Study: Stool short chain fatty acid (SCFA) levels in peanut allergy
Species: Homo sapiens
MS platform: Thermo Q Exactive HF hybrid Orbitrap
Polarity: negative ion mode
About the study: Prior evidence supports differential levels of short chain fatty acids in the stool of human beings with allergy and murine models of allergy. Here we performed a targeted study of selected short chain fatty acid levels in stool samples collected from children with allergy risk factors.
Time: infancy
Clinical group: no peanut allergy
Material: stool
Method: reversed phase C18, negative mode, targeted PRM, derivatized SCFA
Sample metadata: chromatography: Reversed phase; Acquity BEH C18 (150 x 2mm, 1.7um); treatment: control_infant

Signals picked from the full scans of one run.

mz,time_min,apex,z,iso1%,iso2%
263.889,5.25,3.7e3,-,-,-
215.926,5.26,4.0e3,-,-,-
172.936,5.26,6.1e3,-,-,-
181.015,5.26,6.0e3,-,-,-
340.886,5.26,5.2e3,-,-,-
195.907,5.26,5.2e3,-,-,-
187.934,5.26,5.2e3,-,-,-
249.030,5.26,4.1e3,-,-,-
300.919,5.26,3.6e3,-,-,-
189.920,5.27,5.9e3,-,-,-
170.832,5.27,3.9e3,-,-,-
259.910,5.27,3.7e3,-,-,-
405.876,5.27,3.6e3,-,-,-
255.882,5.27,4.1e3,-,-,-
316.875,5.27,4.1e3,-,-,-
226.900,5.28,5.6e3,-,-,-
381.915,5.28,3.6e3,-,-,-
157.086,5.28,4.6e3,-,-,-
258.038,5.28,4.4e3,-,-,-
398.887,5.28,4.3e3,-,-,-
226.069,5.28,3.7e3,-,-,-
303.167,5.29,5.0e3,-,-,-
363.056,5.29,4.4e3,-,-,-
288.953,5.29,3.8e3,-,-,-
365.889,5.29,8.4e3,-,-,-
191.930,5.29,6.1e3,-,-,-
323.909,5.29,4.3e3,-,-,-
218.963,5.29,4.6e3,-,-,-
329.937,5.30,5.3e3,-,-,-
174.001,5.30,5.1e3,-,-,-
464.879,5.30,4.4e3,-,-,-
236.878,5.30,4.0e3,-,-,-
159.886,5.30,3.8e3,-,-,-
282.073,5.31,6.8e3,-,-,-
171.019,5.31,5.6e3,-,-,-
186.113,5.31,5.1e3,-,-,-
336.891,5.31,4.6e3,-,-,-
294.110,5.31,4.3e3,-,-,-
231.863,5.31,3.9e3,-,-,-
201.113,5.31,3.8e3,-,-,-
216.928,5.32,3.8e3,-,-,-
154.014,5.32,3.7e3,-,-,-
405.876,5.32,4.4e3,-,-,-
172.982,5.32,4.1e3,-,-,-
186.001,5.33,4.5e3,-,-,-
286.970,5.33,5.2e3,-,-,-
154.946,5.33,4.5e3,-,-,-
194.936,5.33,4.3e3,-,-,-
180.923,5.34,6.5e3,-,-,-
390.902,5.34,4.1e3,-,-,-
385.868,5.34,4.4e3,-,-,-
154.973,5.35,1.3e4,-,-,-
248.909,5.35,5.6e3,-,-,-
354.896,5.35,5.1e3,-,-,-
290.903,5.35,4.3e3,-,-,-
189.029,5.35,4.0e3,-,-,-
226.897,5.35,3.8e3,-,-,-
393.850,5.36,4.8e3,-,-,-
218.934,5.36,4.4e3,-,-,-
240.871,5.36,4.3e3,-,-,-
258.038,5.36,4.1e3,-,-,-
298.887,5.36,3.7e3,-,-,-
264.909,5.36,3.7e3,-,-,-
324.943,5.36,4.0e3,-,-,-
347.942,5.36,3.8e3,-,-,-
224.803,5.36,3.7e3,-,-,-
268.094,5.37,8.4e3,-,-,-
254.906,5.37,4.7e3,-,-,-
274.960,5.37,4.6e3,-,-,-
316.887,5.37,4.5e3,-,-,-
453.856,5.37,3.8e3,-,-,-
358.820,5.37,3.6e3,-,-,-
196.943,5.37,4.8e3,-,-,-
184.895,5.37,3.9e3,-,-,-
265.094,5.37,7.7e3,-,-,-
238.083,5.37,6.4e3,-,-,-
181.016,5.37,4.7e3,-,-,-
207.984,5.37,4.6e3,-,-,-
235.991,5.38,1.0e4,-,-,-
174.997,5.38,6.4e3,-,-,-
303.932,5.38,6.2e3,-,-,-
346.116,5.38,5.5e3,-,-,-
171.831,5.38,5.1e3,-,-,-
181.917,5.38,5.0e3,-,-,-
171.102,5.38,4.2e3,-,-,-
168.923,5.38,3.8e3,-,-,-
216.013,5.39,5.7e3,-,-,-
225.062,5.39,5.5e3,-,-,-
222.983,5.39,5.1e3,-,-,-
185.006,5.39,4.7e3,-,-,-
298.901,5.39,4.3e3,-,-,-
211.908,5.39,4.0e3,-,-,-
332.100,5.39,1.1e4,-,-,-
189.076,5.39,5.3e3,-,-,-
379.087,5.39,5.1e3,-,-,-
327.859,5.39,4.2e3,-,-,-
154.946,5.39,3.9e3,-,-,-
391.888,5.39,3.6e3,-,-,-
436.877,5.40,5.4e3,-,-,-
341.906,5.40,5.1e3,-,-,-
